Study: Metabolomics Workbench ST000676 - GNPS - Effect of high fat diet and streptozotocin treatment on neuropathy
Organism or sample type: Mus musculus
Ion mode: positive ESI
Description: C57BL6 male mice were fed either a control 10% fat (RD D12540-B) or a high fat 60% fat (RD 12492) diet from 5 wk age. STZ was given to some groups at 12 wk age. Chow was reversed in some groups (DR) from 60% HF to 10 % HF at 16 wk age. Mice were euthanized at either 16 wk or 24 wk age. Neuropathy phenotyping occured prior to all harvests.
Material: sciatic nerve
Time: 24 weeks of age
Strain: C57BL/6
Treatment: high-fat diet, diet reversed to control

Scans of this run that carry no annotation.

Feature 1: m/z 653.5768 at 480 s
635.618 100
617.602 26
264.268 15
265.274 11
59.063 8
311.238 6
548.473 6
605.607 5
356.291 4
382.308 4

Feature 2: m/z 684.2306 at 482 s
429.091 100
341.017 71
355.072 40
221.085 16
281.051 14
266.999 9
400.986 8
207.031 8
147.065 6
295.104 4

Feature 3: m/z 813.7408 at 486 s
651.648 100
184.073 71
633.637 57
650.645 19
632.632 12
795.681 12

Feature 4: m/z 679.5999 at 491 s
59.063 100
384.328 87
663.456 76
574.479 53
406.313 41
574.495 40
383.327 29
662.642 28
644.617 28
408.315 22

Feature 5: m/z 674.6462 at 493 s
674.638 100
656.630 29
264.268 18
644.623 9
292.296 8
252.273 4
644.656 3
280.305 3
672.464 2
282.284 2

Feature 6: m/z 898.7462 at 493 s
838.679 100
713.647 35
815.700 21
779.608 15
810.672 8
811.666 7
840.685 7
828.674 5
837.665 5
630.599 5

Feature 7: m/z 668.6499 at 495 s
650.631 100
668.640 45
632.625 22
265.272 11
264.269 10
620.629 8
266.272 4

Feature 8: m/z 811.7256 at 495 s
631.620 100
649.632 40
264.268 32
630.616 21
265.271 20
633.634 19
619.622 16
793.673 10
648.627 8
252.267 5

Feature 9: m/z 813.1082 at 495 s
632.632 100
650.643 73
794.681 71
184.072 43
264.267 38
795.686 24
633.637 22
651.647 20
265.272 16
631.620 14

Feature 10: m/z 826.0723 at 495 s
807.693 100
645.636 45
664.656 32
815.702 25
262.246 13
627.617 9
646.638 8
263.257 8
797.701 6
685.621 6

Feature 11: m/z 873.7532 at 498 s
815.698 100
688.625 28
184.072 26
797.696 21
796.692 5
635.641 5
185.076 4

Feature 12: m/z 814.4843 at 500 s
796.692 100
634.640 43
633.637 20
616.630 15
264.268 12
265.271 11
632.634 9
795.690 8
652.651 8
615.626 6

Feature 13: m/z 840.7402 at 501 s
822.708 100
660.656 32
781.621 10
659.651 8
642.644 8
264.269 7
265.272 7
678.667 5

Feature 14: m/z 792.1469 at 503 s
607.554 100
369.335 73
612.593 71
612.615 64
370.358 56
184.072 49
651.538 39
606.561 37
264.269 37
651.559 35

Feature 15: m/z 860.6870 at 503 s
860.691 100
675.631 16
825.703 15
843.715 13
661.610 8
663.652 4
645.643 3
834.671 3
802.648 3
184.072 1

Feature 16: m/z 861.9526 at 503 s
354.411 100
861.944 24
676.632 9
844.711 7
826.703 6

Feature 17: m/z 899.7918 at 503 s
794.691 100
812.705 59
839.688 31
632.626 30
841.699 16
632.651 14
508.554 12
841.733 11
264.272 10
614.625 10

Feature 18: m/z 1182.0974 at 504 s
812.696 100
794.687 94
354.410 57
828.648 40
632.627 19
687.642 18
650.646 13
632.650 10
534.556 10
614.634 10

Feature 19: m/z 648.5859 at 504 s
630.617 100
264.268 46
612.607 15
282.278 9
252.268 5
600.608 4

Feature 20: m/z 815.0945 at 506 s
652.660 100
634.647 91
184.073 54
796.692 47
653.663 23
635.647 14
616.632 8
797.693 7
284.294 6
264.269 6

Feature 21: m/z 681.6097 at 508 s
664.455 100
608.393 26
576.502 18
552.331 18
496.269 14
663.645 10
408.321 8
59.062 7
495.271 6
410.336 5

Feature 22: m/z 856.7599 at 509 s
694.670 100
676.660 57
184.073 6
715.650 5

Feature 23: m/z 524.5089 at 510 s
412.379 100
366.374 29
354.410 12
308.331 11
478.539 11
310.346 9
394.361 8
160.096 7
507.506 4
324.375 4

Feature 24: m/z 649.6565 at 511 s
631.620 100
632.567 33
264.268 19
265.270 17
614.555 14
613.606 13
362.276 5
288.239 5
287.236 5
361.274 4

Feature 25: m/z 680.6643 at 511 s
663.453 100
607.389 30
575.502 24
407.316 22
551.325 22
495.265 18
383.316 15
680.667 5

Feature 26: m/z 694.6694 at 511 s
694.663 100
579.532 63
676.658 54
354.408 11
659.576 3
292.299 3

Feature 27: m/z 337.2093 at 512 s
59.063 100
337.211 61

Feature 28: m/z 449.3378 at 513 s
449.338 100
59.063 53
355.427 4
368.325 3

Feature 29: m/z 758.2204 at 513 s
758.222 100
281.051 16
503.108 11
429.088 8
341.017 8
355.070 5
415.036 5
221.083 3
367.321 2
184.072 2

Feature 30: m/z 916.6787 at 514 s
916.680 100
858.695 29
857.603 12
733.611 8
184.073 2

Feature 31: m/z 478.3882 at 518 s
88.113 100
478.392 81

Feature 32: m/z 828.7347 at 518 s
687.628 100
810.693 59
648.653 42
666.674 42
438.505 20
184.073 12
630.623 11
264.269 5

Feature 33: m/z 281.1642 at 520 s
151.028 100
150.026 75
149.023 54
281.165 18
207.091 16
206.086 7
122.031 5
121.029 4

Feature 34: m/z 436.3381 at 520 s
391.284 100
436.344 71
149.023 69
377.125 35
279.153 23
391.311 15
380.431 15
419.370 12
354.358 11
71.084 9

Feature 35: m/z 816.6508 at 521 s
675.626 100
184.072 36
185.076 5

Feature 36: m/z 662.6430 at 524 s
662.650 100
644.635 90
264.269 22
341.305 19
626.625 14
627.542 9
645.552 7
645.593 6
252.268 5
282.280 5

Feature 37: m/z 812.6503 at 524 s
812.660 100
794.684 52
632.632 22
423.381 14
421.366 13
264.268 12
671.633 8
614.624 6
390.278 5
650.644 4

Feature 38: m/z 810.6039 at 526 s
810.607 100
792.668 21
630.618 14
264.268 6
751.528 5
184.072 4
627.534 3
648.626 3
767.590 2
625.517 2

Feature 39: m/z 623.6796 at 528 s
536.577 100
623.678 52
88.113 16

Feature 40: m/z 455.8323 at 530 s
321.209 100
455.829 36
407.318 22
354.409 4
407.355 4

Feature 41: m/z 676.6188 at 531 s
659.596 100
658.649 66
641.589 33
389.305 31
292.301 17
315.266 12
391.316 8
264.271 6
297.259 5
640.636 5

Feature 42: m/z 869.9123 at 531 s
184.072 100
764.692 70
810.619 40
866.648 29
844.667 24
810.581 23
689.696 19
826.576 16
664.623 16
852.628 15

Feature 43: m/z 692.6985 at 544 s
577.518 100
692.698 64
414.269 43
413.266 27
301.139 13
302.141 8
414.454 7
413.450 5
675.493 4

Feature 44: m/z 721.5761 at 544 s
721.570 100
606.552 16
397.274 11
686.627 6
704.620 4
59.063 4
686.600 4
88.113 3
634.664 2
634.631 2

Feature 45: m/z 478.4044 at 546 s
88.114 100

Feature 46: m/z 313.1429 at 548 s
149.023 100
91.055 66
313.145 37
205.087 22
239.064 5
263.240 5

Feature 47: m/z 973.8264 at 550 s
886.727 100
872.711 63
184.073 8

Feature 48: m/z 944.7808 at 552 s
886.727 100
944.778 30
184.073 6

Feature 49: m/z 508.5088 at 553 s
508.512 100
338.374 19
466.495 4
506.853 4
368.387 3
310.348 3
466.520 2
340.361 2
282.311 2
212.231 1

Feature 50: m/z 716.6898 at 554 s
716.690 100
59.063 24
699.596 6
601.509 1

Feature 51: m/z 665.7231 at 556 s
564.604 100
665.724 57
578.622 19
609.395 18
102.128 18
497.270 14
553.335 13
550.493 6
496.265 5
647.648 5

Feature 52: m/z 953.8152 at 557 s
640.628 100
895.700 59
936.708 53
675.666 38
279.160 26
184.074 21
836.633 10
893.727 8
868.682 8
205.085 8

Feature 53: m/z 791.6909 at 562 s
606.551 100
605.558 7
184.073 5

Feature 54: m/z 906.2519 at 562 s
906.250 100
429.088 11
355.070 7
341.016 4
723.651 3
717.656 2
281.048 2
818.782 2
355.089 2
717.674 2

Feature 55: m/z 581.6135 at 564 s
302.143 100
301.140 78
303.143 68
535.599 28
563.563 24
563.627 20
338.364 16
564.585 13
342.364 12
518.477 10

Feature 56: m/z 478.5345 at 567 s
88.113 100
478.534 66

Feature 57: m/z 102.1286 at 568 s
102.128 100
60.047 39
60.083 29
58.067 8
74.099 5
57.074 2

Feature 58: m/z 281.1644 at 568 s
151.028 100
150.026 85
149.022 57
281.164 22
207.091 17
206.087 9
121.028 5
205.085 5
122.032 4

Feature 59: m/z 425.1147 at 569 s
300.325 100
301.330 71
301.349 19

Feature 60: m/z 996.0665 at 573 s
977.858 100
480.551 61
996.072 58
264.269 6
577.574 5

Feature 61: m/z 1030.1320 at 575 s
480.547 100
1030.136 22
1012.872 9
264.268 6
935.558 4

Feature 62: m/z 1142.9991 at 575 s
480.550 100
1142.989 74

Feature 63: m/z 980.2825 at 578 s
980.282 100
963.729 21
429.088 10
503.108 8
281.051 7
355.069 7
341.016 4
221.084 3
655.492 2
415.036 2

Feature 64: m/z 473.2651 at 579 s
473.266 100
413.275 18
59.064 10
361.191 9
413.247 6
88.117 6
301.142 3
102.130 3
305.149 2
361.205 1

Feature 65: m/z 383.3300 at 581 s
383.330 100
301.139 46

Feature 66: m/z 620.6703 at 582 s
264.268 100
602.584 97
590.591 23
252.268 19
282.281 14
352.359 12
380.396 8
324.324 7
292.303 5
602.661 5

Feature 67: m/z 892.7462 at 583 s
892.738 100
619.530 14
857.711 12
875.737 8
827.666 8
577.520 7
571.472 6
621.493 5
593.506 5
573.473 3

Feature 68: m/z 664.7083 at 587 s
606.653 100
664.706 99
608.395 16
646.612 15
284.295 13
552.332 11
496.273 10
629.660 7
647.665 7
628.605 5

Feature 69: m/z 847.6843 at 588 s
847.680 100
662.616 11
760.585 2
184.071 2
789.620 1
661.615 1
593.459 1
339.285 1

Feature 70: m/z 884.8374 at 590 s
494.564 100
884.848 25
184.073 7
606.664 5

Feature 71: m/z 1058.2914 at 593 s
1058.294 100
264.269 16
613.615 9
265.272 6
357.069 4
1030.901 4
631.626 3
431.092 3
615.640 3
356.069 3

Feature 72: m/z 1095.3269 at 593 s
1095.330 100
1078.923 14
1060.899 12
1056.938 6
1060.941 5
667.652 4
1056.897 4
59.063 3
630.627 3
1076.910 2

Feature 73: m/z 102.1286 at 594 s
102.128 100
60.047 73
60.083 30
58.067 12
74.099 5

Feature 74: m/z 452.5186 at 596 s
452.518 100
328.358 12
300.325 10
284.328 4
298.313 3
340.405 1
310.345 1

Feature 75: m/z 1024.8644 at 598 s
624.625 100
606.613 32
563.538 22
1006.908 18
596.601 16
652.658 15
581.547 15
313.268 10
508.577 8
634.655 7

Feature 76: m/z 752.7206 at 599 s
717.676 100
339.290 36
453.434 32
709.519 14
361.277 7
611.533 6
509.574 5
735.682 5

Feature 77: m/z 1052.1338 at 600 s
508.580 100
1052.132 94
1033.920 16
625.633 6

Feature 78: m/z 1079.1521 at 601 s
508.579 100
1079.152 69
1060.932 41
651.647 11
652.648 9
633.632 6
634.638 5
631.622 4

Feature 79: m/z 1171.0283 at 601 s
508.581 100
1171.029 59

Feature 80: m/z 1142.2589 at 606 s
508.577 100
1142.254 29

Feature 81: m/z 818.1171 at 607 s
760.589 100
184.075 76
633.583 66
508.573 45
522.589 39
534.611 36
799.697 20
547.464 16
730.804 14
575.490 12

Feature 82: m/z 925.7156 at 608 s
535.597 100
534.596 61

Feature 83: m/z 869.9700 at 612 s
685.596 100
522.596 97
534.600 66
767.726 66
591.651 54
599.515 47
523.594 40
852.717 37
523.606 36
795.756 36

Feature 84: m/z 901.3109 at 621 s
901.315 100
596.855 40
601.520 31
602.522 27
597.866 23
612.884 21
579.524 19
603.528 19
883.772 15
578.517 14

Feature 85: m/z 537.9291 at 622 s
535.904 100
285.333 39
284.330 34
535.719 7

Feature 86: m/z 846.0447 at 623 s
536.613 100
661.622 64
184.072 58
537.618 47
660.600 20
660.575 16
575.490 12
601.533 9
573.486 9
547.467 9

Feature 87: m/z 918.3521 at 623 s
613.889 100
918.349 75
614.897 32
612.883 32
615.891 7
611.921 4

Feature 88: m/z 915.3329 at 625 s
915.333 100
611.879 71
610.873 69
612.885 55
613.892 28
609.867 12
614.894 4

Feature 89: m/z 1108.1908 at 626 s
1108.197 100
536.611 90
1089.980 8

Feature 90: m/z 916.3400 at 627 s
916.338 100
611.878 66
612.884 62
613.890 31
610.871 9
614.895 4

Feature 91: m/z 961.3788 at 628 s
961.390 100
879.744 21
613.892 7
926.802 6
59.063 3
944.781 2
901.360 2
651.865 1
614.894 1
943.802 1

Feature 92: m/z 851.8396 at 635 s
578.521 100
577.518 67
552.506 62
551.503 41
550.491 11
580.536 7
549.487 6
579.533 4

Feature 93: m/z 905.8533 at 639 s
605.542 100
606.545 85
604.537 68
603.531 29
607.556 17
608.558 15
888.803 13
602.523 10

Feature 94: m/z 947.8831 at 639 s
643.933 100
644.939 95
611.876 62
612.889 49
88.113 29
613.892 20
881.746 19
645.934 18
610.874 18
642.941 16

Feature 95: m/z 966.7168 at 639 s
908.776 100
881.755 71
949.864 4
908.855 4

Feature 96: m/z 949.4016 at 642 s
949.403 100
644.941 33
645.950 17
612.882 14
613.893 9
643.939 3
611.884 1

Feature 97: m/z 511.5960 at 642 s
357.393 100
356.389 53
339.380 5

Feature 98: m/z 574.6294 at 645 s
574.627 100
279.159 32
205.083 17
149.022 15
296.259 1

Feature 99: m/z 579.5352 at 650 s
579.535 100
301.141 60

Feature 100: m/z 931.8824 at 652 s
632.569 100
604.537 54
631.564 49
634.583 30
603.533 29
630.553 23
602.521 23
914.822 17
633.581 15
629.548 12

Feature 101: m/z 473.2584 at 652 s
473.262 100
413.263 16
59.063 15
361.197 11
417.251 9
438.935 5
249.066 5
88.113 3
102.126 1

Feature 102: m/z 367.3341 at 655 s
88.113 100
89.116 36
367.333 22

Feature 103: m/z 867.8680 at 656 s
580.538 100
579.535 62

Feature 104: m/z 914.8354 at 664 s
914.822 100
565.555 21
897.824 13
613.556 10
641.589 5
655.568 3
592.671 2
617.580 2
631.563 2
591.572 2

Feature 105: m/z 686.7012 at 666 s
592.676 100
686.707 21
391.280 10
645.621 6
149.024 4

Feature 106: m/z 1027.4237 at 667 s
1027.432 100
634.933 95
635.939 14
633.937 12
760.014 10
592.674 5
593.682 4

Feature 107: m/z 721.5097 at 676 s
721.504 100
606.549 26
580.536 3
59.062 3
397.285 2
370.356 1
397.267 1

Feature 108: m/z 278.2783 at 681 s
149.023 100
158.012 27
205.086 20
98.975 12

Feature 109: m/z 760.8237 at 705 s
760.823 100
184.072 54

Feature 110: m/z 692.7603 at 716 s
692.763 100
414.270 25
577.519 23
413.266 17
301.141 8
282.316 7
302.145 5
300.325 4
286.311 3
272.296 2

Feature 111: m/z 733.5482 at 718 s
733.557 100
184.074 21
185.079 5
341.308 3
339.379 3
716.598 2
338.390 2
592.555 2
338.372 1
339.361 1

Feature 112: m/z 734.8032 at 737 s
734.811 100
184.073 11
244.262 3
282.313 2
272.294 2
312.364 1
328.357 1
300.324 1
286.312 1
580.634 1
